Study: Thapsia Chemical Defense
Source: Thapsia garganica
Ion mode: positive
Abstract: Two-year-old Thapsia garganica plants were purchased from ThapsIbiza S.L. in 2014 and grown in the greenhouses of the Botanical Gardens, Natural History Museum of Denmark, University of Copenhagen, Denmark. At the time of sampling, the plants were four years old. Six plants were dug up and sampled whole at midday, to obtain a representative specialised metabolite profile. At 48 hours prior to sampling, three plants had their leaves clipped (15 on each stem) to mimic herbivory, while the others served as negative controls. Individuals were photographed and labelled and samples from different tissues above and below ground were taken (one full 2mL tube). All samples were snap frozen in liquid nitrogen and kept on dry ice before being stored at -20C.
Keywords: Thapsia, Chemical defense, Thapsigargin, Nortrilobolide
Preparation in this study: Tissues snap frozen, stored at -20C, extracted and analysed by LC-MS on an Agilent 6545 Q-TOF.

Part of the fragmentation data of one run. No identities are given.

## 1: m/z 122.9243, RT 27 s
109.081=1.000

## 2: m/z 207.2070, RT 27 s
104.106=1.000
122.924=0.538
122.953=0.059
122.986=0.018
160.818=0.015

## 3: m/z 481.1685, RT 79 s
129.101=0.919
133.100=0.385
162.097=0.385
177.054=0.575
182.956=0.952
183.012=0.060
187.102=0.189
208.922=0.112
229.138=0.101
259.992=0.125
285.861=1.000
300.117=0.165
381.120=0.065
425.065=0.257

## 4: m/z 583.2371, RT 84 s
157.100=0.022
171.024=0.020
185.041=0.028
203.051=0.032
333.078=0.087
335.093=0.150
389.193=0.127
494.212=0.153
495.218=0.053
521.236=1.000
521.346=0.023
522.236=0.041
537.231=0.529
583.234=0.025

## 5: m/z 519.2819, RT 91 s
73.063=0.020
87.079=0.068
101.095=0.016
131.129=0.028
157.107=0.016
209.044=0.015
279.145=0.036
294.168=0.018
321.130=0.015
338.159=0.181
382.148=0.699
383.154=0.038
475.290=0.022
519.281=1.000

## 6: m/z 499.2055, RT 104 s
81.018=0.380
111.052=0.473
155.043=0.118
204.038=0.287
205.046=0.211
216.062=0.082
231.026=0.179
259.068=1.000
260.056=0.122
273.082=0.087
274.068=0.366
303.058=0.150
318.057=0.295
318.081=0.153

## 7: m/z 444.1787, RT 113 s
47.075=0.232
99.043=0.869
131.084=0.333
135.882=0.229
144.999=0.776
160.007=0.379
211.061=0.767
232.056=0.535
262.987=0.854
282.034=1.000
299.005=0.300
374.078=0.156
394.417=0.163
435.135=0.986

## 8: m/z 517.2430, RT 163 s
83.010=0.353
111.005=0.076
111.041=0.860
111.096=0.034
142.077=0.048
157.101=0.495
179.083=0.442
249.089=1.000
249.169=0.034
250.091=0.041
267.100=0.095
267.134=0.050
327.156=0.107
355.150=0.089

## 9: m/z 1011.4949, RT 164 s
111.041=0.021
179.083=0.016
249.088=0.020
267.099=0.011
327.157=0.141
355.151=0.042
415.173=0.027
517.241=1.000
518.244=0.043
1011.493=0.175

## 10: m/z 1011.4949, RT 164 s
83.010=0.016
111.041=0.152
157.101=0.018
179.083=0.133
239.104=0.030
249.089=0.187
267.099=0.103
267.135=0.111
327.157=0.958
328.162=0.016
355.152=0.227
415.173=0.093
517.241=1.000
518.244=0.039

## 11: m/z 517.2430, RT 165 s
83.010=0.363
111.005=0.122
111.041=1.000
142.078=0.031
157.101=0.594
179.083=0.531
223.109=0.023
239.104=0.025
249.089=0.973
250.091=0.021
267.100=0.110
267.134=0.058
327.156=0.131
355.151=0.100

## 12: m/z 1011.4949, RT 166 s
83.010=0.352
111.005=0.089
111.041=0.895
111.095=0.038
157.101=0.298
179.083=0.774
239.105=0.109
249.089=1.000
267.099=0.184
267.134=0.134
327.156=0.666
328.160=0.041
355.151=0.122
415.173=0.059

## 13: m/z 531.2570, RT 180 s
83.010=0.074
83.048=0.025
111.004=0.035
125.057=0.453
157.101=0.053
179.082=0.275
239.103=0.059
249.088=0.451
267.098=0.118
281.150=0.118
341.172=1.000
369.166=0.141
429.189=0.030
531.255=0.098

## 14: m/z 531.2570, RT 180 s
83.010=0.204
111.005=0.037
125.057=0.785
157.101=0.489
179.082=0.339
180.084=0.061
239.104=0.041
249.088=1.000
249.166=0.032
250.092=0.051
267.099=0.061
281.150=0.052
341.172=0.165
369.166=0.113

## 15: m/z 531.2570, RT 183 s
83.010=0.084
111.004=0.040
125.057=0.603
157.100=0.111
179.084=0.266
209.058=0.027
249.089=0.456
267.099=0.208
281.151=0.094
341.172=1.000
342.174=0.066
369.167=0.120
429.187=0.074
531.257=0.172

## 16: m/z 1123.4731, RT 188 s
517.205=1.000
518.207=0.024
629.257=0.242
630.258=0.014
1123.473=0.117

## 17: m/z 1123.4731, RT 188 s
83.049=0.356
159.102=0.038
181.083=1.000
181.151=0.029
195.099=0.029
227.089=0.035
291.122=0.302
369.130=0.034
417.152=0.392
469.183=0.124
517.205=0.945
518.208=0.033
569.235=0.085
629.257=0.398

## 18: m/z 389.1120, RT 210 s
73.047=0.016
149.045=0.517
150.045=0.016
167.055=0.036
207.032=0.135
223.063=1.000
223.137=0.038
224.064=0.071
266.999=0.023
281.051=0.539
282.052=0.031
297.082=0.252
355.069=0.124
371.100=0.032

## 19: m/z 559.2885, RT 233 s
83.010=0.153
111.041=0.262
157.099=0.050
179.083=0.312
223.067=0.078
249.088=0.467
267.100=0.141
267.133=0.054
327.157=1.000
355.153=0.171
415.166=0.044
505.752=0.072
506.105=0.121
559.287=0.228

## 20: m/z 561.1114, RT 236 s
95.085=0.733
127.036=0.146
207.034=0.488
207.068=0.031
207.107=0.023
240.955=0.412
240.993=0.051
320.185=0.167
320.215=0.027
333.174=0.332
457.279=0.138
461.200=0.339
461.235=0.071
561.109=1.000

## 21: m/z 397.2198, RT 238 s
43.053=0.054
83.086=0.528
83.105=0.072
131.027=0.033
151.147=0.625
151.177=0.048
184.109=1.000
184.178=0.100
231.061=0.042
277.150=0.389
306.362=0.288
365.189=0.696
373.026=0.339
391.998=0.167

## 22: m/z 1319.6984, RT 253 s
83.049=0.339
127.111=0.328
143.085=0.490
161.096=0.240
189.091=0.281
217.086=0.285
231.101=0.482
259.096=0.380
277.107=0.618
319.153=0.290
347.149=0.377
365.158=0.215
491.264=1.000
492.268=0.746

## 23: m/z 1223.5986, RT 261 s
573.267=1.000
573.385=0.026
573.819=0.011
574.268=0.038
673.315=0.128
1223.593=0.250

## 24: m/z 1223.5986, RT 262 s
55.053=0.021
83.049=0.141
237.145=0.423
238.147=0.016
291.122=0.254
469.181=0.016
473.214=0.290
513.245=0.046
573.266=1.000
573.386=0.025
573.418=0.017
574.271=0.075
613.296=0.052
673.318=0.208

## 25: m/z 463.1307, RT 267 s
149.044=0.331
167.055=0.051
207.032=0.088
223.064=1.000
267.000=0.045
281.051=0.652
297.082=0.595
298.083=0.052
341.017=0.053
355.070=0.372
356.070=0.044
371.101=0.377
429.089=0.057
445.120=0.043

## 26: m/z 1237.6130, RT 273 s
83.049=0.109
237.147=0.246
283.152=0.029
291.123=0.212
473.213=0.120
474.212=0.027
527.263=0.019
573.268=1.000
573.443=0.017
573.753=0.020
574.269=0.065
627.290=0.024
684.216=0.018
687.335=0.218

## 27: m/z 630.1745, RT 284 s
223.063=0.578
225.044=0.066
281.051=0.274
297.083=0.572
299.062=0.146
355.069=1.000
356.072=0.044
371.101=0.846
372.103=0.076
373.081=0.224
429.089=0.344
445.121=0.086
447.098=0.149
595.136=0.131

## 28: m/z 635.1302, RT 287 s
125.097=0.143
204.240=0.062
213.991=0.150
214.021=0.024
214.063=0.008
225.108=0.222
267.997=0.064
268.038=0.007
435.229=0.139
435.270=0.026
435.327=0.010
439.991=0.023
454.385=0.066
635.126=1.000

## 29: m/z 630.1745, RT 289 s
223.064=0.387
225.042=0.204
226.042=0.048
281.050=0.142
297.080=0.346
299.063=0.134
355.069=1.000
371.100=0.737
372.102=0.054
373.081=0.087
429.087=0.138
445.119=0.157
595.133=0.159
595.451=0.054

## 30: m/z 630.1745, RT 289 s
205.122=0.028
223.062=0.295
225.045=0.031
238.148=0.016
281.051=0.106
281.080=0.022
297.082=0.067
341.018=0.021
355.070=1.000
355.141=0.034
356.067=0.041
371.100=0.217
429.088=0.202
532.404=0.016

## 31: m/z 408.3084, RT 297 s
81.017=0.554
94.025=0.126
186.220=0.593
187.225=0.745
195.122=0.563
206.149=0.178
220.165=0.371
221.174=0.998
222.182=0.173
250.177=1.000
266.173=0.504
362.303=0.169
367.150=0.282
406.293=0.208

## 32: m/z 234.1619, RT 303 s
91.052=0.314
117.081=0.576
128.058=1.000
128.086=0.087
128.118=0.036
145.062=0.939
145.145=0.037
169.824=0.302
212.065=0.938
212.130=0.035

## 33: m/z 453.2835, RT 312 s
45.034=0.126
93.066=0.254
113.000=0.300
189.122=0.580
209.077=1.000
261.046=0.183
265.137=0.309
295.150=0.414
308.968=0.201
319.183=0.144
326.009=0.160
361.251=0.542
361.309=0.093
419.271=0.363

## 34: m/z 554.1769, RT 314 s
73.046=0.077
207.032=0.033
223.064=0.407
266.999=0.104
281.052=0.202
297.083=0.085
341.017=0.042
355.070=1.000
355.164=0.024
356.071=0.079
371.101=0.322
372.100=0.021
415.036=0.016
429.086=0.036

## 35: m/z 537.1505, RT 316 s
73.047=0.118
147.065=0.029
207.032=0.033
223.063=0.237
224.064=0.025
266.999=0.191
268.000=0.036
281.052=0.144
341.018=0.025
355.070=1.000
355.161=0.028
356.069=0.058
371.101=0.108
415.039=0.023

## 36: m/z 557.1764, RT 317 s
223.063=0.099
224.065=0.181
226.063=0.064
291.123=0.070
356.071=0.083
357.068=0.112
358.069=0.155
371.101=0.138
372.102=0.439
373.100=0.694
374.101=1.000
375.098=0.104
378.289=0.200
378.791=0.066

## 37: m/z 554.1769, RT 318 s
223.063=0.171
281.050=0.034
297.082=0.056
355.069=0.160
371.101=1.000
372.101=0.055
445.119=0.019
503.106=0.016
519.136=0.024

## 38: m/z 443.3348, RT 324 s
46.066=0.247
120.080=0.238
120.139=0.010
324.348=0.038
443.334=1.000

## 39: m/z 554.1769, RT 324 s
147.063=0.046
207.032=0.100
223.064=0.708
266.999=0.076
281.051=0.179
297.082=0.079
341.019=0.076
355.070=1.000
356.072=0.073
371.102=0.499
372.101=0.065
415.038=0.048
509.401=0.054
519.366=0.033

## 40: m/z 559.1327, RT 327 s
212.822=0.241
229.081=0.403
229.101=0.140
341.038=1.000
341.138=0.066
559.126=0.615

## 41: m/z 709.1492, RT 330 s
380.240=0.006
569.213=0.005
709.148=1.000

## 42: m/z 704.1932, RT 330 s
223.063=0.285
225.042=0.053
281.052=0.157
297.082=0.224
299.061=0.138
315.092=0.047
355.069=0.385
371.101=1.000
372.103=0.066
429.089=0.232
445.121=0.199
447.099=0.306
575.504=0.162
704.191=0.115

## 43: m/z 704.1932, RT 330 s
207.033=0.074
223.064=0.621
225.043=0.074
281.052=0.483
297.084=0.258
341.019=0.144
355.071=1.000
356.068=0.061
371.100=0.677
372.103=0.093
429.088=0.634
445.123=0.113
447.096=0.054
575.505=0.332

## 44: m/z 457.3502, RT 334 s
41.038=0.059
67.053=0.019
83.084=0.037
91.053=0.032
110.103=0.029
120.968=0.030
261.128=0.033
337.275=0.164
351.180=0.020
359.258=0.078
415.345=0.020
439.220=0.076
455.330=0.014
457.350=1.000

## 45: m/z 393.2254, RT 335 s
40.960=0.430
108.053=0.366
147.077=0.954
149.093=0.548
174.099=0.437
175.111=0.319
249.146=1.000
257.150=0.274
273.182=0.755
305.208=0.244
315.191=0.421
319.186=0.261
375.212=0.540
393.229=0.528

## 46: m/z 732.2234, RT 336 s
46.065=0.232
223.060=0.050
225.040=0.046
297.084=0.112
299.061=0.066
355.070=0.263
371.100=0.426
373.079=0.080
429.084=0.053
465.354=0.059
552.496=0.080
570.510=0.347
669.155=0.047
732.222=1.000

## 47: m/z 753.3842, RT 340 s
87.044=0.030
151.110=0.024
245.079=0.017
269.212=0.022
325.238=0.091
341.174=0.059
385.163=1.000
385.260=0.022
386.165=0.093
427.149=0.026
429.151=0.075
591.883=0.027
709.392=0.242
710.393=0.042

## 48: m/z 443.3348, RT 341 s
134.103=0.307
134.159=0.022
142.078=0.314
142.143=0.018
399.172=0.109
443.338=1.000

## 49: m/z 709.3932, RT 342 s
149.133=0.019
365.230=0.015
374.096=0.007
385.163=0.009
597.488=0.014
663.434=0.010
705.386=0.008
706.429=0.009
709.392=1.000

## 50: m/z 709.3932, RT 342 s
69.069=0.017
268.001=0.009
323.158=0.014
365.224=0.052
385.161=0.076
386.068=0.008
429.243=0.011
575.499=0.008
597.486=0.032
665.400=0.009
686.106=0.013
704.858=0.011
704.973=0.011
709.391=1.000

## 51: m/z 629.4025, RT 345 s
83.049=0.099
103.089=0.011
209.078=0.015
282.251=0.027
289.109=0.015
291.121=0.012
293.208=0.186
339.209=0.017
355.070=0.017
434.325=0.008
517.382=0.011
529.273=0.048
530.523=0.008
629.402=1.000

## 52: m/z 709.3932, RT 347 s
134.981=0.017
365.231=0.031
366.003=0.005
385.164=0.049
394.319=0.008
453.317=0.006
471.163=0.012
597.490=0.036
665.393=0.025
709.392=1.000

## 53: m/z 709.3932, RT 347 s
57.033=0.025
71.084=0.025
109.100=0.022
115.075=0.046
145.100=0.025
269.211=0.020
282.905=0.024
323.163=0.166
324.167=0.022
325.238=0.082
341.171=0.030
365.230=0.345
385.162=1.000
709.393=0.260

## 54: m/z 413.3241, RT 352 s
60.044=1.000
60.060=0.161
60.084=0.067
204.140=0.028
228.834=0.069
327.982=0.206
328.017=0.053
413.319=0.106

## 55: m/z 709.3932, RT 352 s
67.053=0.011
123.117=0.006
134.983=0.012
325.238=0.006
341.172=0.029
597.488=0.006
665.403=0.168
665.535=0.005
666.410=0.014
668.418=0.011
709.393=1.000

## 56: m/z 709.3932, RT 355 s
597.483=0.007
665.402=0.283
666.403=0.015
667.879=0.005
709.393=1.000

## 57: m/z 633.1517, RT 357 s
74.049=0.061
158.967=0.048
214.008=0.024
243.289=0.076
268.002=0.028
268.994=0.047
284.049=0.034
341.020=0.111
341.056=0.019
343.016=0.027
359.067=0.034
435.991=0.022
445.516=0.021
633.148=1.000

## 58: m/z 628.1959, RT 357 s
73.047=1.000
74.047=0.026
147.065=0.192
149.044=0.040
207.032=0.420
221.085=0.024
223.064=0.260
266.999=0.959
267.082=0.025
268.001=0.045
281.051=0.562
324.985=0.043
341.018=0.337
355.070=0.318

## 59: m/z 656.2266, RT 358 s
44.049=0.020
46.065=0.971
47.067=0.012
193.805=0.016
223.063=0.064
241.074=0.016
297.080=0.018
355.066=0.011
371.103=0.155
372.106=0.022
445.120=0.093
459.283=0.011
656.227=1.000

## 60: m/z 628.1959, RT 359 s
45.015=0.029
73.047=1.000
147.065=0.084
149.045=0.056
207.033=0.301
223.064=0.207
265.020=0.028
267.000=0.668
268.000=0.030
281.052=0.473
282.052=0.019
324.986=0.020
341.019=0.174
355.071=0.247

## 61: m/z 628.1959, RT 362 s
73.047=1.000
73.088=0.034
147.065=0.099
149.045=0.077
207.032=0.340
208.031=0.035
223.063=0.236
266.999=0.771
268.000=0.044
281.051=0.554
324.985=0.034
339.037=0.035
341.018=0.226
355.070=0.267

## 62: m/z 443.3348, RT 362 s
261.132=0.429
405.070=0.055
443.338=1.000

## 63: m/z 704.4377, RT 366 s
269.209=0.039
325.237=0.381
325.290=0.020
439.303=0.018
551.284=0.104
563.072=0.027
575.501=0.210
616.386=0.021
687.409=1.000
687.510=0.022
687.764=0.018
687.854=0.021
688.412=0.024
704.435=0.115

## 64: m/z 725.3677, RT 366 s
93.070=0.269
248.027=0.244
264.000=0.226
344.177=0.257
363.816=0.148
457.194=0.148
489.119=0.183
505.141=0.152
529.218=0.138
534.196=0.145
588.233=1.000
588.405=0.078
588.919=0.085
722.668=0.075

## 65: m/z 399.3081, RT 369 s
98.574=0.410
131.720=1.000

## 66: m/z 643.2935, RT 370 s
385.116=0.011
461.402=0.010
469.573=0.020
492.322=0.016
531.399=0.116
531.494=0.010
531.597=0.010
575.423=0.028
643.293=1.000

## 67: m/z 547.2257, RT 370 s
73.046=0.087
186.219=0.069
193.018=0.279
223.065=1.000
253.020=0.155
267.001=0.191
267.036=0.164
281.051=0.173
284.813=0.069
297.084=0.160
307.158=0.638
309.079=0.119
355.070=0.529
381.177=0.127

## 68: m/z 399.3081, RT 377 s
203.030=1.000
203.089=0.042
203.134=0.036
399.307=0.953

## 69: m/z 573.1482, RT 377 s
57.070=1.000
134.980=0.129
149.063=0.271
210.037=0.835
210.088=0.052
210.113=0.020
211.021=0.209
269.301=0.024
283.051=0.681
283.128=0.021
309.968=0.183
317.205=0.254
388.333=0.035
573.146=0.362

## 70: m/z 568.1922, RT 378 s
163.059=0.075
221.082=0.039
223.062=0.086
237.079=0.171
281.051=0.307
297.082=0.122
311.099=0.036
355.069=0.169
371.102=1.000
371.199=0.034
372.101=0.040
415.037=0.058
503.107=0.194
519.138=0.492

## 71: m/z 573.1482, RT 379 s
73.047=0.715
73.082=0.045
165.090=0.273
223.064=0.437
240.075=1.000
240.126=0.020
244.997=0.193
573.149=0.678

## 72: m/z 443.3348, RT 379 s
73.028=0.450
73.073=0.026
256.210=0.020
261.130=0.667
385.354=0.033
443.338=1.000

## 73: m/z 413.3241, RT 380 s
283.064=0.209
377.829=0.311
413.321=1.000

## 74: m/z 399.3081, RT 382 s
43.733=0.056
58.064=1.000
136.421=0.646
311.178=0.438
399.306=0.217

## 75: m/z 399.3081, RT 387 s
57.070=1.000
62.016=0.040
137.056=0.408
203.044=0.149
358.301=0.132

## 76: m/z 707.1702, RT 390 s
73.047=0.025
134.982=0.036
148.066=0.017
223.063=0.013
267.999=0.023
268.990=0.012
270.990=0.015
283.050=0.034
283.071=0.015
341.016=0.020
357.067=0.017
358.065=0.021
501.197=0.014
707.168=1.000

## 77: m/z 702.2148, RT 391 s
73.047=1.000
147.066=0.133
149.044=0.060
207.032=0.267
221.083=0.079
223.064=0.264
266.999=0.634
268.978=0.039
281.051=0.650
324.986=0.078
341.019=0.635
355.070=0.427
356.073=0.050
429.086=0.039

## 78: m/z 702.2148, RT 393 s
45.014=0.033
73.046=0.056
223.064=0.160
266.996=0.079
281.052=0.292
297.083=0.141
341.017=0.251
342.020=0.058
355.070=0.534
371.101=1.000
429.089=0.850
430.091=0.085
445.120=0.184
446.123=0.043

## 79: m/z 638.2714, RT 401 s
193.014=0.083
223.065=0.496
267.000=0.112
267.034=0.114
281.051=0.142
307.158=0.400
309.082=0.132
355.070=1.000
371.101=0.854
381.176=0.100
397.113=0.096
429.090=0.118
439.164=0.199
455.196=0.372

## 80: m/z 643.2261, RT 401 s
225.063=0.015
299.078=0.008
375.108=0.007
643.225=1.000

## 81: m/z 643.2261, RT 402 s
73.047=0.128
81.071=0.133
81.105=0.006
194.015=0.149
404.813=0.105
404.876=0.006
564.571=0.018
639.284=0.012
639.414=0.018
639.545=0.048
639.598=0.021
639.629=0.009
643.225=1.000

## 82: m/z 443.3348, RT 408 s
261.130=0.076
443.337=1.000

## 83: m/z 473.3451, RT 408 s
413.172=0.050
473.346=1.000

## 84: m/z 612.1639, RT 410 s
101.070=0.041
207.033=0.181
223.063=0.501
281.052=0.588
281.330=0.046
297.082=0.404
298.078=0.063
353.814=0.025
355.068=1.000
355.167=0.024
355.200=0.023
356.063=0.074
371.098=0.457
371.294=0.044

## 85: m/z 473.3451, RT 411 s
159.947=0.016
473.342=1.000

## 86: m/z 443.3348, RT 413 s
86.876=0.131
443.335=1.000

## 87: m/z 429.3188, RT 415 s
119.123=0.024
149.097=0.171
150.816=0.252
191.103=0.130
194.968=0.069
261.131=1.000
429.322=0.629

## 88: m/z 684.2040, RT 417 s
43.000=0.073
73.047=0.974
73.071=0.062
88.074=0.057
147.065=0.402
148.069=0.067
207.031=0.156
221.084=0.317
266.998=0.191
281.051=0.139
341.018=1.000
355.070=0.199
400.982=0.084
429.087=0.118

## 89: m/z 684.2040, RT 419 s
73.046=1.000
147.066=0.426
149.043=0.063
207.032=0.209
208.028=0.041
221.084=0.205
266.999=0.336
281.052=0.229
324.986=0.094
326.964=0.054
341.018=0.818
342.019=0.064
355.071=0.121
400.982=0.140

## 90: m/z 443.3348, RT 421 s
50.786=0.026
100.481=0.062
146.434=0.118
440.710=0.065
443.338=1.000

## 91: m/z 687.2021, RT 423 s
73.046=0.361
223.080=0.198
342.021=0.210
343.015=0.558
355.073=0.282
356.075=0.529
357.067=0.245
358.063=0.222
430.088=0.806
431.086=0.432
432.088=0.832
433.080=0.555
490.051=0.276
687.201=1.000
